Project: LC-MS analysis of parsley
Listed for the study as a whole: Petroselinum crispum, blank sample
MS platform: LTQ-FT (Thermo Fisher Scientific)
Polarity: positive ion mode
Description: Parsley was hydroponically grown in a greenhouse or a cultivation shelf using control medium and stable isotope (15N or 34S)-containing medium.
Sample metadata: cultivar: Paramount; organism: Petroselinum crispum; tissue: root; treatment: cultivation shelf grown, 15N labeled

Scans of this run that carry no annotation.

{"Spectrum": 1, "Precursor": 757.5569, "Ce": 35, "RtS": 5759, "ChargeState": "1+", "msms": [[455.1183,24],[478.4427,35],[479.5291,20],[499.6753,37],[500.3681,34],[521.3059,24],[535.2125,20],[575.3782,43],[627.4378,24],[631.2596,18],[645.8163,36],[655.3735,26],[659.5190,22],[679.1486,26],[707.7845,24],[738.0375,41],[738.9179,59],[739.6326,100]]}

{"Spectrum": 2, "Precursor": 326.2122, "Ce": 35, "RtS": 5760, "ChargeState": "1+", "msms": [[182.1507,11],[184.1471,9],[198.0695,100],[199.0904,6],[212.0221,10],[226.1201,19],[227.2001,19],[228.1786,7],[240.1658,18],[241.1255,7],[254.2314,6],[266.2556,16],[268.1898,12],[269.1622,11],[283.2816,39],[284.2221,63],[298.3157,21],[308.2870,51]]}

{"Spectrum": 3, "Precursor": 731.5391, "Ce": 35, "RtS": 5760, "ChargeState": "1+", "msms": [[324.6605,7],[487.5123,8],[503.7748,8],[528.3959,7],[558.2759,8],[581.4398,7],[585.5551,16],[601.3249,18],[629.7926,7],[641.6718,7],[643.0424,8],[670.7120,15],[671.7889,7],[687.1882,11],[695.8572,15],[702.1812,7],[712.9529,32],[713.5751,100]]}

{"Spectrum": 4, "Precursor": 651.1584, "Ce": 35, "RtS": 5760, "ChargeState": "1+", "msms": [[271.1704,100],[403.2451,3],[433.1241,5],[475.3250,4],[519.1918,65],[565.0904,8],[632.4792,3],[633.2243,3]]}

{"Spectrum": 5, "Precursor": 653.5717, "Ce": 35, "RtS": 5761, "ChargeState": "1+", "msms": [[200.9018,5],[261.2173,3],[271.2664,4],[272.1402,9],[273.1380,7],[322.8938,3],[351.0395,4],[355.0600,8],[369.2897,7],[383.3221,24],[387.1966,6],[389.2928,7],[401.2286,5],[403.4398,8],[419.3323,3],[520.7903,7],[521.4138,13],[635.5225,100]]}

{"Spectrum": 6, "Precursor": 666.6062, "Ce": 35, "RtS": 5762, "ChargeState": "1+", "msms": [[269.0689,16],[300.0937,12],[437.4911,13],[451.4609,15],[456.4534,10],[478.1664,33],[479.4673,19],[492.2889,11],[500.2837,10],[532.7025,25],[535.1411,10],[555.7798,10],[577.2822,12],[599.3226,17],[617.5082,11],[648.5380,100],[649.4514,46],[657.0048,13]]}

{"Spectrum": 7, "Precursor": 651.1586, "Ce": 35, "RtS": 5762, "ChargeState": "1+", "msms": [[271.0734,100],[403.2243,2],[433.1414,5],[475.0534,3],[485.3809,1],[501.2710,1],[519.2353,76],[565.2189,8],[632.5789,6],[633.5920,5]]}

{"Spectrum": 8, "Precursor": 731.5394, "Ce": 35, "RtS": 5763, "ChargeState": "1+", "msms": [[265.1263,5],[273.3045,6],[351.2752,5],[372.2151,8],[497.4212,11],[507.2371,5],[532.7526,7],[575.4322,6],[585.5305,11],[601.3688,8],[645.6703,8],[678.4953,11],[687.5836,7],[695.6714,13],[703.6537,8],[713.4800,100],[714.4947,7],[722.1960,6]]}

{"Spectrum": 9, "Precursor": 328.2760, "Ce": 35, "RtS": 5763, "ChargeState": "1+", "msms": [[110.9752,3],[129.0714,4],[143.0068,3],[198.1348,5],[199.0617,9],[200.1039,6],[214.1723,5],[227.1234,5],[228.1791,6],[249.1332,7],[250.2317,6],[279.2673,3],[286.3039,5],[292.3302,5],[297.2238,3],[299.3187,3],[309.2622,39],[310.1953,100]]}

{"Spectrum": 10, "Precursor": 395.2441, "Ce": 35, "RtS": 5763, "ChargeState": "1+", "msms": [[142.8558,1],[231.1506,2],[263.0398,1],[267.1298,1],[273.1157,4],[291.1203,9],[303.2231,1],[331.2742,2],[335.1012,6],[337.1714,2],[339.3644,1],[349.2131,5],[351.1892,1],[363.1833,29],[367.4168,2],[376.3155,6],[377.2747,100],[377.9823,5]]}

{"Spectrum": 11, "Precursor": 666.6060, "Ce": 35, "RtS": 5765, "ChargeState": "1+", "msms": [[287.1365,19],[335.1653,10],[478.9006,12],[480.4723,16],[495.4214,13],[501.2339,10],[506.6926,10],[523.1292,22],[524.6880,10],[544.9836,11],[574.2608,9],[575.9155,12],[583.1572,20],[591.6371,13],[623.2621,19],[624.3967,13],[635.1533,9],[648.5546,100]]}

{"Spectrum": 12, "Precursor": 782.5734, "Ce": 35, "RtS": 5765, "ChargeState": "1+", "msms": [[224.9200,13],[267.2246,16],[363.1375,25],[391.1500,14],[393.2117,10],[407.0893,11],[432.2419,13],[442.5342,13],[446.5202,12],[477.3173,13],[502.4324,16],[521.7149,11],[542.2347,11],[697.4077,12],[722.6362,12],[725.5802,10],[735.7430,13],[764.5129,100]]}

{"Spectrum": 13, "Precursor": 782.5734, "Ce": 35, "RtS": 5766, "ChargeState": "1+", "msms": [[403.1063,48],[449.3934,32],[467.4995,17],[468.8092,18],[475.8771,26],[498.9473,23],[502.8068,16],[512.4222,18],[568.1599,54],[579.4808,16],[642.8698,17],[665.6584,16],[698.7138,17],[708.5571,19],[712.6860,39],[728.3777,21],[765.6264,100],[766.3880,28]]}

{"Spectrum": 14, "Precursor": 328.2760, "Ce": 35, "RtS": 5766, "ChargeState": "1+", "msms": [[128.9697,6],[143.0608,5],[156.0356,3],[197.9781,5],[199.1542,11],[200.1210,6],[213.0662,6],[214.1085,5],[227.1089,7],[228.1922,8],[250.3035,6],[282.2462,5],[284.2097,4],[285.2265,5],[297.2501,4],[300.3512,4],[309.1799,50],[310.2936,100]]}

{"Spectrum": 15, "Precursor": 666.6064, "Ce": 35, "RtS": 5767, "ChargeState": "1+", "msms": [[326.9911,10],[353.3750,10],[360.3209,10],[462.1236,14],[500.3577,15],[515.7794,18],[522.5992,21],[534.5269,22],[560.6000,12],[608.4814,19],[617.2874,13],[620.5984,14],[622.3630,17],[625.0527,33],[635.6409,13],[639.9971,12],[648.5004,100],[649.2903,28]]}

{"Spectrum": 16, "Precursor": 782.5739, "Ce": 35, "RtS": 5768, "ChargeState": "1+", "msms": [[378.4659,8],[391.2709,10],[406.4737,8],[462.2020,12],[520.6132,14],[570.4018,12],[584.5472,6],[672.5379,10],[688.5507,9],[692.0674,7],[693.1287,10],[697.0521,15],[722.6639,11],[725.5036,9],[748.8549,8],[763.4868,8],[764.4920,100],[765.4680,22]]}

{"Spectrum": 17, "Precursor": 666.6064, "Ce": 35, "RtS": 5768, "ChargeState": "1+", "msms": [[361.4191,6],[373.2290,7],[388.3809,5],[391.2234,5],[397.6797,6],[441.4592,7],[494.0593,6],[498.1865,8],[501.6121,7],[537.3560,11],[563.2393,7],[579.5095,7],[583.2553,7],[621.5592,5],[633.3160,8],[649.4965,100],[650.5849,6],[658.1957,12]]}

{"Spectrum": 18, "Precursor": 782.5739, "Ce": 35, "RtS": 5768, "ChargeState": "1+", "msms": [[494.7960,17],[502.8438,29],[518.4548,26],[531.5306,17],[535.6760,13],[599.6182,27],[603.4529,23],[696.7909,14],[719.7913,16],[724.2563,17],[733.7530,14],[737.2641,27],[747.6098,27],[754.7411,18],[758.5588,16],[764.5496,13],[765.6342,100],[767.3831,13]]}

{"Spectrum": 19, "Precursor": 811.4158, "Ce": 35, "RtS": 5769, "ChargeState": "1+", "msms": [[483.5142,11],[501.3803,30],[535.5886,12],[559.4955,53],[567.6047,13],[569.3460,10],[613.4578,30],[631.6241,16],[671.4473,22],[689.5566,50],[717.5675,19],[735.6362,27],[747.5468,10],[749.0567,21],[749.7190,14],[775.5998,18],[792.4050,11],[793.5654,100]]}

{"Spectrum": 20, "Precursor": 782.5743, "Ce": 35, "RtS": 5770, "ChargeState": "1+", "msms": [[239.1304,13],[336.3610,28],[363.1068,16],[447.2481,13],[461.1456,15],[569.4119,20],[600.6228,13],[612.2604,31],[629.2409,23],[637.3943,23],[666.2980,17],[711.6409,49],[721.7313,14],[746.1652,25],[754.5859,14],[755.8438,27],[763.6918,48],[764.5392,100]]}

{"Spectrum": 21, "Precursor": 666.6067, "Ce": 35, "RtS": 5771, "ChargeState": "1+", "msms": [[271.0958,11],[341.3240,15],[388.7515,9],[415.4120,11],[441.3311,15],[501.3542,19],[537.3218,9],[573.5388,9],[575.5389,19],[587.7023,19],[591.1495,9],[621.0473,28],[623.2263,15],[626.1780,18],[631.5008,10],[635.6935,8],[649.4087,100],[650.2108,21]]}

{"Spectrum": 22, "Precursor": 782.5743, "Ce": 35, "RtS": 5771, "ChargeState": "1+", "msms": [[423.4362,14],[461.1228,14],[487.8534,12],[493.1420,13],[561.1803,10],[565.3629,16],[601.5992,12],[609.3781,24],[615.3671,12],[631.3669,11],[681.4691,12],[695.0924,12],[698.6934,21],[727.4597,22],[747.5422,13],[751.6188,28],[763.5424,12],[765.4746,100]]}

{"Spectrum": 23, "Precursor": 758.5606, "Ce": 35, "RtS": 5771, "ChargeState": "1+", "msms": [[297.2683,29],[331.2090,41],[477.6662,39],[501.3203,35],[503.5078,67],[543.3430,36],[578.0526,29],[591.8937,49],[627.4612,70],[667.2390,44],[696.3754,43],[697.9926,36],[713.6934,39],[714.3460,51],[715.6864,59],[722.9430,42],[739.3481,87],[740.4028,100]]}

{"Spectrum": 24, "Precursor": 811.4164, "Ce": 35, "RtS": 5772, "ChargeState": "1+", "msms": [[501.5320,21],[559.5965,33],[585.5618,16],[605.4269,9],[613.5455,45],[629.4800,8],[631.5159,10],[671.5585,12],[689.4755,34],[707.5016,12],[717.4333,30],[735.5944,21],[747.5612,8],[749.5090,16],[765.4640,12],[775.5508,9],[792.3208,10],[793.4391,100]]}

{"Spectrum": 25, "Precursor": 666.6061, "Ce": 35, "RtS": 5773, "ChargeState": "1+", "msms": [[271.2466,20],[287.2767,7],[355.1662,6],[371.2791,7],[393.6926,7],[439.4940,6],[497.8798,7],[571.4464,5],[585.6347,8],[621.4738,13],[625.0899,18],[625.7781,9],[630.7767,5],[640.1999,15],[643.9632,8],[649.6108,100],[650.6686,8],[658.3732,7]]}

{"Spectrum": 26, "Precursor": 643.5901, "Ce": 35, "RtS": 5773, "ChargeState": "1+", "msms": [[221.0815,9],[355.3347,4],[367.3397,3],[371.1575,8],[415.3018,4],[434.7055,3],[459.3293,100],[567.3622,3],[573.3156,3],[577.0234,4],[584.0865,5],[588.5231,6],[597.8201,4],[600.7988,4],[602.9934,5],[626.3516,37],[627.0868,19],[636.0075,6]]}

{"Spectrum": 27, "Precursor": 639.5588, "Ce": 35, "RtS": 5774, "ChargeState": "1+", "msms": [[191.0673,7],[201.1397,5],[205.0761,4],[219.1223,6],[270.1969,4],[355.3823,5],[369.4217,18],[371.2642,12],[387.1321,40],[389.3658,91],[406.3409,5],[407.0192,66],[493.3684,5],[527.2756,5],[593.0833,5],[603.9157,7],[611.5788,27],[621.5204,100]]}

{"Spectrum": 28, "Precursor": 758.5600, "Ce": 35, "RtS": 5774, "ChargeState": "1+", "msms": [[441.9790,23],[478.1071,23],[503.7703,40],[507.4453,21],[553.6798,36],[573.5784,55],[575.7892,42],[585.5945,30],[645.0405,34],[656.3778,32],[659.5818,100],[660.6511,32],[667.6257,22],[700.5068,40],[712.5303,37],[716.8283,24],[721.8113,28],[740.2545,35]]}

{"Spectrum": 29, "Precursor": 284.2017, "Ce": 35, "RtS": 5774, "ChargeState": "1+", "msms": [[121.9823,13],[130.0267,25],[156.0051,37],[156.9744,100],[157.9593,17],[161.0516,10],[169.9962,10],[172.0782,9],[181.9985,11],[184.0615,11],[185.0171,25],[186.0969,43],[198.0822,11],[199.0329,36],[200.1547,50],[242.2663,22],[256.1461,84],[266.2918,43]]}

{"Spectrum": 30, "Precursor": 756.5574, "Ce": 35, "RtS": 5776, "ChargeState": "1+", "msms": [[255.1505,28],[309.0760,26],[323.9330,55],[389.1626,26],[393.4595,38],[439.4645,44],[445.2472,31],[461.7086,25],[498.6571,28],[504.0690,27],[533.3705,27],[578.4700,79],[614.4374,29],[652.4071,27],[655.0478,26],[671.4758,25],[737.5527,100],[738.5103,60]]}

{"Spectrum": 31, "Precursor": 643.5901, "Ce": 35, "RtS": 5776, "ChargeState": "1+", "msms": [[265.0454,6],[327.3275,7],[333.3025,3],[371.3347,7],[401.1160,4],[415.2561,6],[459.3068,100],[495.0489,4],[503.2440,5],[507.8791,4],[517.6751,4],[535.4014,4],[586.3257,5],[600.4678,7],[603.3559,5],[616.4683,6],[626.4592,23],[627.3527,15]]}

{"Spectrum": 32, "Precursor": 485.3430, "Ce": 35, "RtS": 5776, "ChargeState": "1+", "msms": [[230.9578,13],[259.2043,11],[261.1674,15],[271.2295,10],[319.1808,11],[331.2404,17],[343.3118,39],[345.4034,14],[357.3348,20],[359.3885,34],[371.2673,12],[372.7852,12],[387.4289,34],[439.3268,21],[443.4937,18],[457.5131,73],[466.8952,12],[467.5029,100]]}

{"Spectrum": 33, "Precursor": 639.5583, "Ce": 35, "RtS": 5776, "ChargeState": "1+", "msms": [[205.1295,12],[232.8888,5],[303.3497,4],[359.0162,7],[374.1384,5],[387.2582,40],[389.3438,86],[406.8478,48],[479.2418,4],[524.5571,6],[535.6443,7],[557.4511,5],[561.4729,5],[611.6713,14],[616.0309,6],[620.4296,5],[621.5199,100],[624.8657,7]]}

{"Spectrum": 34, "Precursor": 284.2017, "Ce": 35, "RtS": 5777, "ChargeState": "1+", "msms": [[121.9888,12],[130.0207,26],[156.1094,36],[157.1051,100],[158.0451,16],[167.9940,9],[170.1275,9],[172.0333,9],[174.1110,11],[182.0948,9],[185.0247,17],[186.0464,38],[198.0769,10],[199.0994,31],[200.0820,41],[242.1960,21],[256.2375,69],[266.1631,47]]}

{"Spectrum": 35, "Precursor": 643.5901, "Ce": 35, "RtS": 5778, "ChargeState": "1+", "msms": [[277.2773,17],[385.0461,8],[408.2977,9],[439.2594,8],[464.3142,8],[498.2606,9],[513.5847,9],[570.5666,8],[583.5928,16],[584.2219,13],[585.3945,9],[588.0203,9],[594.7214,8],[595.9619,11],[600.5713,9],[607.4150,25],[625.5494,100],[626.7280,14]]}

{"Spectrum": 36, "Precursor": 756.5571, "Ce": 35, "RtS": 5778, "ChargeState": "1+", "msms": [[238.9843,48],[271.0153,29],[379.3382,34],[405.4586,59],[425.3682,29],[478.5728,68],[496.7120,42],[500.4962,80],[537.6849,29],[557.6572,32],[651.2728,37],[653.8533,29],[703.2778,43],[714.3934,34],[719.0433,29],[727.7496,29],[737.5517,76],[738.3322,100]]}

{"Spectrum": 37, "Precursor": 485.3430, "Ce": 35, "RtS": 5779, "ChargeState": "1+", "msms": [[245.1018,17],[259.1527,16],[331.3024,22],[343.2654,31],[345.3586,27],[355.3036,16],[357.3847,19],[359.3885,39],[369.3476,15],[373.3303,27],[383.4328,20],[385.8446,21],[387.2511,66],[401.3712,26],[429.3836,35],[443.4547,19],[457.5222,80],[467.4049,100]]}

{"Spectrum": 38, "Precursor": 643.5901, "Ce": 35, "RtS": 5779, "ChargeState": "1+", "msms": [[206.9756,4],[239.1444,4],[265.0208,8],[313.9929,6],[327.2878,6],[432.3240,4],[457.1120,4],[459.2415,100],[473.2856,4],[506.3534,5],[539.6489,4],[540.3548,4],[592.1280,5],[598.2537,6],[600.1889,5],[625.9783,6],[626.6337,33],[634.8869,4]]}

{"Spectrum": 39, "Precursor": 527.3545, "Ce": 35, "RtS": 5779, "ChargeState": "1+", "msms": [[355.3042,8],[368.2968,5],[369.4029,8],[373.0541,7],[375.4572,6],[383.3475,11],[399.4333,9],[400.3610,5],[401.2814,7],[429.4557,5],[467.4373,100],[471.3845,14],[483.4575,5],[485.4653,79],[497.5602,6],[499.5100,15],[508.5410,14],[509.4399,36]]}

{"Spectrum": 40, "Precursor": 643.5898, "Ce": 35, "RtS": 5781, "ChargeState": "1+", "msms": [[237.1759,10],[459.4938,13],[486.4791,14],[489.5142,13],[513.4081,12],[547.7793,11],[551.4127,13],[553.2374,14],[567.5854,19],[570.8755,11],[573.4279,14],[578.0215,13],[582.3524,11],[599.0745,10],[600.4803,15],[615.5914,13],[625.3970,100],[626.5385,28]]}

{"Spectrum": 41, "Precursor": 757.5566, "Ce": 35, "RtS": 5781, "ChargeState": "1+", "msms": [[405.3164,14],[419.2618,15],[446.2433,13],[462.9671,21],[497.5038,17],[499.1643,16],[500.5432,24],[505.2426,14],[556.4261,13],[637.7449,23],[659.8517,16],[697.6367,13],[713.5559,15],[721.4622,47],[726.4579,27],[735.9269,13],[738.3843,14],[739.4205,100]]}

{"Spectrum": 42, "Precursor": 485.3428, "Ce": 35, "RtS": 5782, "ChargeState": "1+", "msms": [[229.0513,12],[233.1946,10],[257.2269,11],[331.3152,11],[341.3834,12],[343.3646,20],[357.3129,16],[359.3723,32],[369.2668,10],[371.4037,11],[373.3341,13],[386.3738,18],[387.3936,32],[401.4132,10],[429.5116,11],[439.4706,14],[457.3531,46],[467.4234,100]]}

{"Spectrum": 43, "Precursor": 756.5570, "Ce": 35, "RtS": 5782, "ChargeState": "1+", "msms": [[331.1689,30],[373.4509,35],[441.9189,44],[449.8781,28],[455.9755,38],[457.9793,43],[496.4594,28],[583.2159,52],[633.5407,26],[655.6727,28],[670.6600,28],[697.1098,54],[712.7098,42],[724.1909,81],[727.3489,46],[737.6131,100],[738.4487,65],[739.7374,47]]}

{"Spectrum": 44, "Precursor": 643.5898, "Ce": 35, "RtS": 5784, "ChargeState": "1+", "msms": [[299.2499,14],[331.3060,11],[345.2610,19],[367.3378,11],[372.4501,12],[391.2910,16],[472.9594,14],[529.4904,25],[531.4838,22],[541.3347,19],[547.3407,15],[553.4058,18],[565.1671,32],[566.9806,13],[583.4265,33],[606.9379,26],[625.4548,100],[626.4755,17]]}

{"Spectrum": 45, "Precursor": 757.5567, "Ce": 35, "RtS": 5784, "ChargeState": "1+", "msms": [[381.1265,37],[468.9443,26],[470.4196,35],[478.3559,45],[495.4364,65],[500.3994,86],[526.7596,33],[535.7980,30],[547.8265,30],[584.9995,45],[591.7020,28],[615.1982,28],[624.0981,27],[659.3793,41],[698.6044,29],[720.9468,81],[738.5610,49],[739.3719,100]]}

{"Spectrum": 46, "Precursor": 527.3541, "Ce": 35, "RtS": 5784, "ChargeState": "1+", "msms": [[341.3062,7],[359.4036,8],[369.2196,9],[383.3856,11],[385.3730,6],[398.4509,7],[399.3633,13],[401.2142,8],[410.3866,6],[467.5185,100],[468.6972,6],[470.5435,8],[471.5327,20],[484.2433,10],[485.4233,74],[497.4998,8],[508.6804,19],[509.4686,38]]}

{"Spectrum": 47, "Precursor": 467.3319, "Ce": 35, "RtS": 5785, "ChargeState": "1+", "msms": [[241.2033,21],[243.1603,20],[271.3269,19],[284.3284,16],[285.1935,20],[297.2384,17],[339.2533,19],[340.8070,24],[355.3775,51],[357.2293,16],[369.3498,81],[382.2740,34],[383.3652,66],[397.4906,25],[411.1253,16],[437.5138,16],[439.4672,55],[449.3335,100]]}

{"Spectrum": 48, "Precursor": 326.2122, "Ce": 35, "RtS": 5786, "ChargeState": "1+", "msms": [[182.0921,10],[184.0642,8],[198.0422,100],[199.1441,7],[210.1558,6],[212.1208,10],[226.0789,18],[227.0902,19],[228.1036,8],[240.1730,19],[241.0715,6],[266.2287,18],[268.1976,8],[269.2188,5],[283.2336,39],[284.2154,61],[298.2764,18],[308.2540,53]]}

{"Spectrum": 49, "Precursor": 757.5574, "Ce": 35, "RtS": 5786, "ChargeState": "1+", "msms": [[383.3408,8],[427.5030,17],[445.0903,10],[475.6614,9],[497.5703,9],[503.2629,9],[577.6930,9],[595.5279,9],[600.1262,11],[613.8063,10],[642.7324,12],[656.3565,9],[677.5571,12],[681.4036,8],[696.7834,18],[721.4086,33],[739.3658,100],[740.4892,9]]}

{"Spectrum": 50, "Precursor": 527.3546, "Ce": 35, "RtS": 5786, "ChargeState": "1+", "msms": [[341.3688,7],[347.3409,7],[361.2963,7],[369.3253,9],[373.3404,10],[383.3234,13],[385.4344,7],[399.4612,7],[400.6964,7],[411.4514,6],[427.4985,7],[467.4462,100],[471.4217,22],[483.4709,6],[485.3743,88],[498.5348,17],[508.5193,39],[509.4916,40]]}

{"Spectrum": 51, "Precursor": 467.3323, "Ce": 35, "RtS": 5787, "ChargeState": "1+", "msms": [[255.1990,21],[257.1512,28],[270.3169,18],[271.2198,25],[285.3253,21],[299.2336,24],[313.2868,28],[339.3181,36],[341.3975,53],[343.3019,21],[353.1855,29],[355.3659,48],[368.2496,46],[369.2649,100],[383.4138,44],[397.4386,24],[439.4118,72],[449.5195,80]]}

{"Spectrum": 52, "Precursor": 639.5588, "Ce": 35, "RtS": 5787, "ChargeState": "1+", "msms": [[355.3854,13],[369.3644,12],[371.3195,15],[387.3172,55],[389.3334,100],[403.2267,5],[404.7672,5],[406.4587,35],[407.1736,36],[567.9003,7],[578.5711,4],[581.0787,4],[593.8139,11],[595.6096,5],[598.5217,6],[611.5619,26],[620.5081,11],[621.5532,95]]}

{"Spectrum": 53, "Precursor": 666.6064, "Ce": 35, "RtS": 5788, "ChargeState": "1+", "msms": [[390.6890,16],[418.3588,10],[422.3121,13],[468.6591,15],[477.4053,11],[518.3316,11],[535.0374,13],[536.1924,11],[573.2221,12],[599.2949,12],[606.5165,13],[617.4279,11],[620.5309,20],[631.1752,31],[634.4483,11],[639.7112,15],[648.1434,100],[648.8825,37]]}

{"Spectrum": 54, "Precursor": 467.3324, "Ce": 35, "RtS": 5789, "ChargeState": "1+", "msms": [[241.2080,25],[242.9954,32],[245.1437,18],[257.1548,23],[271.2507,18],[283.2487,23],[327.1252,27],[341.2608,42],[351.3466,18],[355.3936,53],[368.1276,48],[369.3633,94],[381.2299,17],[382.3252,37],[383.3438,56],[397.3839,20],[439.4866,76],[449.4461,100]]}

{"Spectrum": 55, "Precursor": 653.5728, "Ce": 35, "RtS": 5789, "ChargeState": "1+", "msms": [[201.0268,7],[205.0457,4],[215.1600,5],[271.1069,11],[272.2896,9],[299.1291,4],[341.2212,3],[355.3756,8],[383.3472,23],[401.1886,12],[403.4392,12],[404.2803,4],[471.5383,3],[520.3694,5],[521.3116,14],[599.5373,7],[617.4770,4],[635.6882,100]]}

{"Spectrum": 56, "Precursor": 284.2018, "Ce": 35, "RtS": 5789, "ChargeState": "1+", "msms": [[122.0331,11],[130.0388,22],[155.9806,38],[157.0092,100],[158.0832,13],[168.0965,15],[170.1314,13],[173.9848,12],[184.0784,11],[185.0013,21],[186.1127,49],[197.9426,12],[199.0152,41],[200.0429,54],[242.2343,25],[248.2577,12],[256.2669,92],[266.2166,46]]}

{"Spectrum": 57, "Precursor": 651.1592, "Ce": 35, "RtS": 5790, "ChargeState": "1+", "msms": [[271.1177,100],[313.1065,2],[403.3851,1],[433.1171,4],[475.3561,2],[501.2198,2],[515.3583,4],[519.2195,59],[565.1466,7],[607.0270,2],[614.7346,1],[632.4644,4],[633.3685,6]]}

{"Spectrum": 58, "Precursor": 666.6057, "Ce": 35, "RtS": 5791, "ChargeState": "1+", "msms": [[233.2512,21],[373.4021,18],[396.8624,14],[416.1932,15],[418.1805,14],[485.5698,22],[494.5443,15],[510.4351,35],[523.4906,30],[532.3523,14],[539.6109,14],[557.1816,17],[567.4795,34],[607.4345,14],[613.4437,14],[630.5719,16],[648.4073,100],[655.4018,15]]}

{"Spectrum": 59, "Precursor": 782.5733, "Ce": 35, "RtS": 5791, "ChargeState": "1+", "msms": [[321.3302,15],[363.1519,18],[429.4521,25],[450.3222,18],[470.2750,17],[501.5682,22],[502.4108,30],[507.3925,18],[536.4636,18],[637.0262,18],[699.3585,15],[723.7169,42],[735.7924,23],[736.5923,17],[746.1408,22],[763.9553,100],[764.9270,37],[773.2465,21]]}

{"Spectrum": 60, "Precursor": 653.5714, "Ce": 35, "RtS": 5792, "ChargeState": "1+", "msms": [[215.1134,7],[219.0294,5],[271.1317,14],[271.9850,11],[273.1439,10],[323.2873,8],[383.4000,33],[389.3268,13],[401.2319,9],[403.3899,6],[426.7662,4],[467.4954,7],[520.3254,14],[521.2156,16],[599.5934,5],[617.6415,5],[635.6164,100],[637.5695,5]]}

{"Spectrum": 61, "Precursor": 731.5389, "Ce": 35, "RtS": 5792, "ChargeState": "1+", "msms": [[385.2732,11],[405.2683,24],[435.1186,21],[460.3053,14],[537.7577,20],[547.1932,17],[578.5233,19],[627.2427,10],[656.9074,14],[671.5521,21],[687.2313,12],[694.7828,14],[696.1132,10],[701.5042,14],[712.7123,53],[713.5278,100],[715.2957,23],[717.5186,10]]}

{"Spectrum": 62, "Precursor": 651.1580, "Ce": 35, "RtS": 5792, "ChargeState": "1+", "msms": [[271.0885,100],[403.2520,2],[433.0989,7],[475.1076,6],[501.2360,2],[515.4208,3],[519.1986,74],[565.1083,5],[566.4910,1],[606.8090,2],[632.5844,4],[633.5202,3]]}

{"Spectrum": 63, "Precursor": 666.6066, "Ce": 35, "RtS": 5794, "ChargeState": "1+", "msms": [[225.0710,11],[283.2656,12],[301.2043,13],[308.3782,15],[403.9256,16],[456.4095,14],[484.4456,13],[498.5649,9],[503.1326,19],[524.5485,9],[526.4283,9],[534.0880,9],[583.7972,11],[623.1862,11],[630.3500,10],[634.6407,18],[648.1751,100],[649.1579,64]]}

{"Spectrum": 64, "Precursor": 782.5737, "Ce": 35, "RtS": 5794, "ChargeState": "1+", "msms": [[455.5447,27],[520.5875,51],[522.4230,27],[524.3370,27],[530.3923,29],[578.5248,26],[638.7918,40],[650.4466,27],[677.5108,32],[682.1255,32],[719.1597,28],[721.8643,29],[727.6710,31],[738.9540,35],[746.0899,34],[763.8244,100],[764.8634,90],[765.6872,29]]}

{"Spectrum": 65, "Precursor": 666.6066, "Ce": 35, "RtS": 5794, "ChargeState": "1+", "msms": [[287.0557,11],[298.3244,7],[368.8879,7],[373.0942,8],[397.4714,12],[404.6568,7],[417.6965,10],[443.8170,11],[465.4029,7],[495.2943,9],[506.1594,9],[563.4484,8],[565.6266,10],[566.6634,10],[573.4096,10],[607.8536,8],[639.4322,9],[649.4912,100]]}

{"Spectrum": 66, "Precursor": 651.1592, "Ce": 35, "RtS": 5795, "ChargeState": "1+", "msms": [[184.0992,1],[271.0433,100],[403.4719,1],[433.0901,7],[475.2548,2],[501.3101,1],[519.2124,61],[565.0646,8],[607.1275,1],[632.9382,8]]}

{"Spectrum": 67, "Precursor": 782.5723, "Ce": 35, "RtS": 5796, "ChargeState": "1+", "msms": [[346.4094,25],[414.2783,12],[427.3183,14],[452.4778,12],[460.6948,12],[482.9931,15],[503.3705,14],[587.6267,34],[599.5406,16],[649.5361,17],[674.5676,12],[675.2268,14],[680.2824,13],[721.4297,16],[739.7556,12],[750.1616,27],[763.4699,41],[764.6121,100]]}

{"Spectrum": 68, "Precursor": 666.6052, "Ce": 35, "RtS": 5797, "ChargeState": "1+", "msms": [[343.2172,7],[381.2913,5],[389.1664,6],[415.5117,5],[434.7779,7],[469.4055,6],[543.3413,5],[549.5464,5],[557.4737,6],[565.0903,8],[595.1519,7],[621.7276,8],[623.6196,6],[625.5251,5],[631.5534,5],[640.4748,5],[648.7652,7],[649.5002,100]]}

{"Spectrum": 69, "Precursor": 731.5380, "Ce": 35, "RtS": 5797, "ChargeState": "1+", "msms": [[319.1237,8],[401.2303,8],[459.2859,21],[477.4767,8],[487.0256,15],[517.6207,7],[568.3107,10],[570.7437,11],[614.4130,15],[631.0390,10],[657.3745,15],[671.5787,12],[686.5873,9],[687.4786,21],[690.7618,9],[699.3194,8],[712.5139,16],[713.5192,100]]}

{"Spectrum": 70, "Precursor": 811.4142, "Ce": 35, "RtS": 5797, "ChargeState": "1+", "msms": [[483.5123,14],[501.5380,60],[535.6622,13],[559.4341,60],[561.6052,16],[567.4297,20],[585.5092,19],[613.5402,48],[631.5162,31],[663.4346,13],[673.5654,11],[689.4785,28],[717.4262,32],[735.5222,24],[749.6146,34],[775.6031,15],[792.8065,32],[793.6354,100]]}

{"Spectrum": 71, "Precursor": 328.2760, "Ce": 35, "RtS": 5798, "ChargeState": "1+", "msms": [[108.9681,4],[129.0036,5],[130.0139,4],[142.9744,6],[155.0646,4],[199.1186,6],[213.1635,9],[214.1290,4],[227.1137,6],[249.3010,7],[250.2920,8],[268.1962,5],[281.3440,5],[282.3142,6],[285.2299,5],[286.2895,9],[309.2393,79],[310.2986,100]]}

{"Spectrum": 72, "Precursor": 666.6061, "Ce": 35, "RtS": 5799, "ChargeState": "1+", "msms": [[310.9728,6],[341.2741,5],[389.2459,10],[395.4044,5],[417.4847,13],[453.2729,6],[464.8871,6],[502.3341,6],[506.0438,5],[577.3391,10],[580.8180,5],[582.2089,6],[590.4776,6],[607.0556,9],[621.5505,5],[635.6117,6],[649.5002,100],[650.5018,12]]}

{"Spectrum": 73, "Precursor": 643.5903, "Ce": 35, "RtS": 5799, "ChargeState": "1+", "msms": [[262.1883,4],[269.3322,5],[315.0715,5],[357.1938,8],[377.4503,6],[411.7711,4],[441.1358,4],[445.8939,4],[459.3118,100],[471.2455,4],[551.0860,4],[559.5408,11],[576.9063,4],[597.8563,5],[598.7452,10],[608.0108,10],[626.4542,29],[627.3663,33]]}

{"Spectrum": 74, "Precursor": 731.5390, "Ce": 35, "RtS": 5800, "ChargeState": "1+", "msms": [[237.1617,9],[270.3378,8],[308.9184,13],[383.3339,9],[397.4838,14],[410.4240,9],[489.1527,9],[502.5103,13],[505.3400,9],[521.4242,21],[563.3670,14],[569.7802,9],[611.6485,15],[613.5598,13],[668.5148,9],[673.3928,17],[684.8685,21],[713.5012,100]]}
